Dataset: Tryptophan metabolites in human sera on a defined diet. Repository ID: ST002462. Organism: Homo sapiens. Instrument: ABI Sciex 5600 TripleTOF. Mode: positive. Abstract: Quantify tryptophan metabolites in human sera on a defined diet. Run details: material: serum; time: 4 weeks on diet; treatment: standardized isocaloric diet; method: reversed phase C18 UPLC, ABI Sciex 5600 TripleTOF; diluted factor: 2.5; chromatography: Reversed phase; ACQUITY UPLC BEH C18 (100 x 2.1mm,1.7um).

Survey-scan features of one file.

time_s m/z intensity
281 135.093 2.0e2
281 355.151 1.4e2
281 221.140 1.2e2
281 327.115 1.1e2
281 303.919 1.1e2
281 155.085 8.8e1
281 129.983 6.3e1
283 171.116 7.9e2
283 391.329 3.5e2
283 236.965 2.6e2
283 120.091 2.2e2
283 367.343 1.1e2
283 351.346 1.0e2
283 102.063 5.5e1
283 136.935 3.7e1
285 313.179 2.9e2
285 223.154 2.8e2
285 94.972 2.3e2
285 163.090 2.1e2
285 135.957 1.6e2
285 113.045 1.5e2
285 413.313 1.5e2
285 209.140 1.4e2
285 153.141 1.4e2
285 199.116 1.3e2
285 104.017 1.3e2
285 383.337 1.3e2
285 336.166 1.1e2
285 218.951 1.1e2
285 135.129 9.7e1
285 68.998 7.8e1
285 121.111 6.9e1
285 221.177 6.2e1
288 258.129 6.9e2
288 77.043 5.1e2
288 85.035 2.9e2
288 234.007 1.8e2
288 175.132 1.7e2
288 358.241 8.6e1
290 171.014 1.5e2
290 243.911 1.1e2
292 55.937 2.3e2
292 141.083 8.4e1
292 262.883 5.4e1
292 268.133 4.7e1
295 118.096 6.4e2
295 145.943 6.4e2
295 129.079 6.1e2
295 91.061 5.4e2
295 143.972 4.5e2
295 239.175 3.7e2
295 279.191 3.0e2
295 187.078 2.8e2
295 224.148 2.5e2
295 193.141 2.5e2
295 123.065 2.4e2
295 117.969 2.3e2
295 279.125 2.2e2
295 144.078 2.1e2
295 175.993 2.1e2
295 110.069 2.1e2
295 84.050 2.0e2
295 156.082 2.0e2
295 107.959 1.8e2
295 84.003 1.8e2
295 225.135 1.8e2
295 87.950 1.5e2
295 86.066 1.5e2
295 150.142 1.4e2
295 258.916 1.4e2
295 239.265 1.4e2
295 160.112 1.3e2
295 153.069 1.2e2
295 101.949 1.2e2
295 135.058 1.1e2
295 91.511 1.1e2
295 104.079 1.0e2
295 255.257 9.5e1
295 108.053 9.2e1
295 132.113 9.1e1
295 158.169 7.5e1
297 124.096 2.6e2
297 371.357 7.8e1
297 82.019 5.7e1
297 138.000 5.5e1
297 143.949 3.9e1
299 113.973 5.0e2
299 126.978 3.6e2
299 383.338 3.3e2
299 95.093 3.2e2
299 259.143 3.2e2
299 214.168 2.8e2
299 109.110 2.8e2
299 125.071 2.3e2
299 157.981 2.2e2
299 234.116 2.2e2
299 151.125 1.6e2
299 235.194 1.4e2
299 102.021 1.3e2
299 158.017 1.2e2
299 105.078 1.2e2
299 113.069 1.2e2
299 202.127 9.0e1
299 172.118 9.0e1
299 125.975 8.9e1
299 172.995 8.4e1
299 157.112 8.0e1
299 121.075 7.6e1
299 133.040 7.3e1
299 257.204 6.8e1
299 102.962 6.4e1
299 141.996 5.7e1
301 139.088 4.3e2
301 81.024 4.7e1
306 146.073 1.7e2
306 237.134 6.6e1
306 178.141 6.4e1
306 143.095 5.8e1
306 72.085 4.0e1
308 166.102 6.7e2
308 239.263 8.9e1
311 156.117 3.9e2
311 115.095 7.2e1
313 215.148 4.4e2
313 190.069 3.9e2
313 211.153 3.0e2
313 241.278 2.9e2
313 225.282 2.7e2
313 287.177 2.7e2
313 101.972 2.5e2
313 300.175 2.4e2
313 187.078 2.1e2
313 193.936 1.7e2
313 171.014 1.7e2
313 184.902 1.7e2
313 95.056 1.7e2
313 152.084 1.6e2
313 130.098 1.5e2
313 305.191 1.5e2
313 160.979 1.2e2
313 171.165 9.6e1
315 111.053 3.2e2
315 129.065 3.2e2
318 186.975 6.1e2
318 137.108 4.4e2
318 159.978 4.2e2
318 128.980 3.8e2
318 226.138 3.6e2
318 220.202 3.3e2
318 198.130 2.9e2
318 145.967 2.9e2
318 113.116 2.9e2
318 165.106 2.7e2
318 98.993 2.6e2
318 239.116 2.5e2
318 341.131 2.4e2
318 112.085 1.9e2
318 181.103 1.7e2
318 94.073 1.7e2
318 167.933 1.7e2
318 165.074 1.7e2
318 99.052 1.6e2
318 162.012 1.5e2
318 133.080 1.5e2
318 138.991 1.4e2
318 125.997 1.4e2
318 180.119 1.3e2
318 270.308 1.2e2
318 223.087 1.1e2
318 121.074 1.1e2
318 87.051 9.0e1
318 121.039 8.9e1
318 128.080 8.2e1
318 136.124 7.5e1
318 74.942 5.6e1
320 116.985 6.2e1
320 100.940 5.8e1
322 243.148 6.4e2
322 140.000 8.5e1
324 145.063 7.1e2
324 105.078 6.8e2
324 81.075 5.9e2
324 283.146 5.3e2
324 267.208 4.5e2
324 127.050 3.0e2
324 167.086 1.7e2
324 268.134 7.8e1
327 211.119 2.8e2
327 355.151 1.9e2
327 137.074 1.7e2
327 234.007 1.7e2
327 295.148 1.6e2
327 262.886 1.4e2
327 151.125 1.3e2
327 169.139 1.3e2
327 258.916 1.3e2
327 273.199 1.3e2
327 218.890 1.3e2
327 221.136 1.2e2
327 282.310 1.1e2
327 253.209 1.1e2
327 217.884 1.0e2
327 177.108 9.4e1
327 158.133 9.3e1
327 154.981 9.2e1
327 163.956 8.5e1
327 103.965 7.9e1
327 384.340 6.2e1
327 200.113 6.0e1
329 98.969 6.2e2
329 213.132 4.0e2
329 118.133 2.4e2
329 137.108 2.3e2
329 135.055 1.9e2
329 70.996 7.8e1
329 185.005 6.0e1
329 75.049 5.0e1
331 126.975 4.9e2
331 97.963 4.0e2
331 279.124 2.6e2
331 383.342 1.8e2
331 142.979 1.8e2
331 281.081 1.7e2
331 138.067 1.7e2
331 158.096 1.7e2
331 132.113 1.7e2
331 186.131 1.3e2
331 150.141 1.1e2
331 141.082 1.1e2
331 91.512 6.6e1
331 147.096 5.6e1
334 151.090 7.1e2
334 79.060 4.4e2
334 209.139 3.1e2
334 235.120 1.1e2
334 351.345 1.1e2
334 100.120 9.5e1
334 56.015 4.9e1
334 139.051 3.7e1
336 303.174 2.8e2
336 93.077 1.8e2
336 207.121 9.0e1
336 184.114 8.7e1
336 175.057 5.8e1
338 149.073 3.4e2
338 195.119 1.5e2
338 261.159 1.3e2
338 101.031 1.2e2
338 355.112 6.7e1
341 211.166 5.0e2
341 85.947 8.0e1
343 123.090 5.8e2
343 262.886 1.1e2
343 138.990 8.8e1
343 185.135 8.2e1
343 175.131 6.5e1
343 178.140 5.6e1
343 182.137 5.3e1
343 256.291 5.2e1
343 219.921 5.2e1
343 171.166 4.6e1
345 300.176 1.3e2
345 148.949 6.1e1
345 171.096 5.6e1
347 136.074 5.2e2
347 220.135 3.5e2
347 208.964 3.5e2
347 139.125 3.3e2
347 190.953 3.2e2
347 258.915 2.8e2
347 199.116 2.7e2
347 187.079 2.0e2
347 110.969 1.9e2
347 87.950 1.9e2
347 109.074 1.8e2
347 392.333 1.6e2
347 116.985 1.6e2
347 86.066 1.5e2
347 237.196 1.5e2
347 225.982 1.5e2
347 155.097 1.4e2
347 99.957 1.2e2
347 132.975 1.1e2
347 131.129 9.5e1
347 157.098 9.3e1
347 188.074 9.1e1
347 115.949 7.1e1
347 184.902 6.7e1
347 158.167 6.2e1
350 259.180 3.9e2
350 102.063 4.6e1
352 311.242 4.0e2
352 223.119 2.5e2
352 156.981 2.3e2
352 216.147 2.2e2
352 182.980 1.7e2
352 90.953 1.6e2
352 133.040 1.5e2
352 111.975 1.3e2
352 163.125 9.7e1
352 121.112 9.4e1
352 143.096 9.1e1
352 155.985 5.9e1
354 149.037 5.0e2
354 56.968 1.5e2
359 157.101 4.3e2
359 283.145 3.8e2
359 53.016 2.4e2
359 69.998 1.5e2
359 351.344 1.1e2
359 215.995 9.7e1
359 132.015 5.7e1
359 83.945 4.4e1
359 82.019 4.2e1
359 84.952 3.7e1
361 418.240 6.7e2
361 341.133 5.0e2
361 197.099 4.8e2
361 371.145 4.3e2
361 191.125 3.3e2
361 120.094 3.3e2
361 391.330 3.0e2
361 84.966 2.8e2
361 101.068 2.7e2
361 235.125 2.3e2
361 100.941 2.3e2
361 172.995 2.0e2
361 347.206 1.9e2
361 235.194 1.8e2
361 200.093 1.3e2
361 98.068 8.9e1
361 104.079 7.4e1
364 127.123 6.9e2
364 91.061 6.3e2
364 111.090 5.7e2
364 95.093 5.3e2
364 256.115 4.4e2
364 81.076 3.8e2
364 217.213 3.3e2
364 93.078 3.3e2
364 105.553 3.2e2
364 166.103 3.1e2
364 55.012 3.1e2
364 83.091 2.9e2
364 97.073 2.4e2
364 107.095 2.0e2
364 90.545 1.7e2
364 79.059 1.0e2
364 221.176 5.8e1
366 97.973 7.5e2
366 99.976 4.9e2
366 170.136 4.3e2
366 100.965 4.2e2
366 130.062 4.1e2
366 128.962 3.9e2
366 154.137 3.9e2
366 149.107 3.1e2
366 167.124 2.7e2
366 145.063 2.5e2
366 175.994 2.4e2
366 305.191 2.3e2
366 122.975 2.3e2
366 239.263 2.3e2
366 113.044 2.2e2
366 132.113 2.1e2
366 195.103 1.9e2
366 158.100 1.9e2
366 413.313 1.8e2
366 124.051 1.5e2
366 218.951 1.3e2
366 123.127 1.3e2
366 159.128 1.1e2
366 154.980 1.1e2
366 136.125 1.0e2
366 158.170 7.5e1
370 186.240 7.5e2
370 125.071 6.1e2
370 313.097 5.9e2
373 218.046 3.4e2
373 181.103 2.5e2
373 237.136 1.1e2
373 97.109 1.1e2
373 115.085 9.4e1
373 253.134 9.0e1
373 127.086 8.1e1
373 184.903 7.5e1
375 139.088 3.6e2
375 186.130 3.1e2
375 125.106 3.0e2
375 254.164 2.7e2
375 143.120 1.9e2
375 211.124 1.2e2
375 207.121 1.1e2
375 253.206 7.4e1
375 195.119 6.2e1
375 162.014 5.8e1
375 85.948 5.5e1
375 241.909 5.3e1
377 377.259 5.3e2
377 355.273 2.4e2
